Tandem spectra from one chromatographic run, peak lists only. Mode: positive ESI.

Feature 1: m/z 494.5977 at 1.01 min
90.9785 252
109.1018 201
117.0342 237
216.9188 221
226.9529 999
242.2835 232
254.2853 201
263.1649 247
271.3176 191
284.9511 242
292.1550 191
302.7260 191
323.2747 226
359.1490 196
362.9226 191
367.0671 237
385.8473 216
403.4753 211
416.2754 201
420.8804 196
429.3454 196
430.1664 201
447.7950 211
458.7901 201
465.7733 402
488.4413 206
490.7178 226
492.7302 196

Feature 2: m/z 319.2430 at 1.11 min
127.0712 61
131.9083 44
137.9952 74
141.0677 45
158.8030 46
162.9727 999
163.9826 50
164.9753 62
180.9825 205
181.9856 57
182.9775 47
183.9264 45
189.1231 56
199.9504 85
202.0043 67
208.9850 72
223.9749 46
235.1610 44
238.9653 64
240.9865 535
241.9540 67
241.9947 59
242.9794 141
300.8661 45

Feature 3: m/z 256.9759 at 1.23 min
101.9374 64
109.0997 75
121.1036 111
133.0957 70
134.0724 73
134.9125 65
134.9562 212
136.0197 67
144.9372 62
150.0221 70
150.9351 96
151.9172 81
159.0713 70
162.9755 72
165.0910 65
169.0912 69
177.9474 62
178.9450 999
179.9591 134
180.9485 166
180.9881 70
189.1610 67
196.9568 152
200.0318 62
207.1770 87
218.9812 62
239.1503 143
254.2979 73

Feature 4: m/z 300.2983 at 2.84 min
100.0749 210
109.1033 203
133.1081 177
140.1430 438
149.0991 257
151.0752 177
161.1179 185
171.1021 177
171.1333 369
173.0941 188
175.0450 181
182.0491 177
184.1010 177
189.0565 206
192.1152 188
197.0083 224
209.1509 373
214.1277 199
219.1033 268
223.0936 999
240.9864 373
241.1579 224
262.1471 257
263.1667 319
263.7410 481
264.2316 181
281.1732 253
298.1465 228

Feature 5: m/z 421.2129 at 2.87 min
120.9411 244
145.0636 274
165.0571 236
175.0344 249
205.0840 433
217.0820 339
219.0984 506
222.0820 305
223.0905 390
229.0817 244
239.0085 249
247.0920 249
265.0330 262
268.7458 262
313.1367 382
317.1358 807
319.1145 270
329.1331 274
333.0901 296
359.1849 309
375.1388 798
377.1537 257
385.1358 244
387.1779 459
403.1742 399
405.1838 558
419.1690 991
419.2002 999

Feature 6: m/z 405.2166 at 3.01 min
105.0385 114
175.0704 129
178.0595 160
191.0655 274
191.1046 135
195.0611 183
205.0820 174
222.0894 209
239.0732 116
247.1271 189
261.1478 201
263.0905 145
271.1330 170
301.1063 145
301.1404 245
303.1148 155
317.1310 120
321.1963 124
329.1482 151
343.1883 147
357.1260 261
358.1386 116
359.1474 356
360.1454 160
371.1847 211
389.1815 263
403.1709 999
403.2069 626

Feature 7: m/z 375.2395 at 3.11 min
95.0508 215
115.0527 183
118.0672 183
119.0510 191
123.0805 199
131.0827 187
147.0777 195
151.0739 219
157.0964 259
161.0976 191
165.0673 203
165.1261 179
169.0194 199
173.1281 179
179.1020 183
195.1189 203
197.0921 179
203.0654 191
208.0500 191
233.0861 179
235.1751 183
276.1697 203
294.2084 195
301.2202 191
311.0989 235
329.1695 227
344.0941 195
373.1984 999

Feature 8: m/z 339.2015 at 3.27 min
139.0230 78
151.0703 77
163.0718 77
165.0507 163
179.0670 290
189.0861 110
195.1007 76
205.0841 180
207.0984 999
208.1029 97
219.0988 85
221.0752 79
221.1126 294
222.1176 119
233.1115 90
237.0722 433
237.1256 84
238.0807 84
261.1138 78
277.1018 83
279.1187 108
296.9403 141
297.9574 90
303.1541 220
305.1717 680
306.1729 83
337.1025 155
337.1627 104

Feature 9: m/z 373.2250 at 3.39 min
121.0573 92
151.0365 85
152.0443 91
189.0890 277
190.0970 83
191.0681 999
192.0744 94
219.0998 148
228.1530 91
229.1194 239
231.1002 374
232.1039 123
242.1271 93
243.1371 85
246.1201 114
259.1321 105
268.1422 94
269.1489 145
270.1542 86
285.1441 229
286.1553 370
287.1259 132
287.1595 100
303.1568 155
327.1571 680
328.1624 157
355.1906 422
371.1823 482

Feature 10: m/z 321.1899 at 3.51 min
129.0695 121
160.1340 92
162.9720 999
163.9771 112
165.0313 112
173.0363 105
180.9841 107
182.0247 94
189.1302 99
203.1354 101
207.1064 114
207.1752 92
209.1466 173
229.1949 99
232.1509 103
234.0835 121
240.9885 162
241.9925 94
242.2838 114
242.9767 96
242.9968 182
245.0820 153
263.1176 94
271.0571 101
280.1790 116
289.0712 105
305.1738 99
319.2273 94

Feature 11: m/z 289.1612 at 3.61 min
56.9644 680
70.9915 574
125.0661 521
128.0978 500
129.0716 999
131.0888 712
143.0713 691
149.0965 510
152.0636 893
155.0855 638
157.0614 840
157.1000 882
159.0755 606
163.0738 531
167.0033 510
175.1133 659
181.0434 638
193.0477 500
209.1113 542
211.1482 531
235.1475 531
251.1947 584
255.1399 893
263.1958 595
271.1701 691
273.1472 712
273.2202 850
287.2015 531

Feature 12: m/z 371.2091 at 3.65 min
131.0451 258
135.0808 340
151.0368 642
151.0694 267
191.0684 405
205.0782 358
219.0657 258
225.0412 263
226.1293 366
228.1470 293
231.0966 422
244.1075 310
247.0935 999
267.1333 651
269.1148 319
269.1490 271
284.1348 543
287.1261 495
289.1746 254
293.2074 465
299.2073 280
306.1100 284
325.1421 896
353.1731 547
354.1724 405
355.1909 452
369.1416 284
369.1679 487

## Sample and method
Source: Cyanobacteria
Mass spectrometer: maXis
Preparation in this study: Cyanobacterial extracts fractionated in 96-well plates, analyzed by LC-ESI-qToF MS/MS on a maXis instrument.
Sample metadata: method: LC-ESI-qToF MS/MS, maXis
Data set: Cyanobacteria
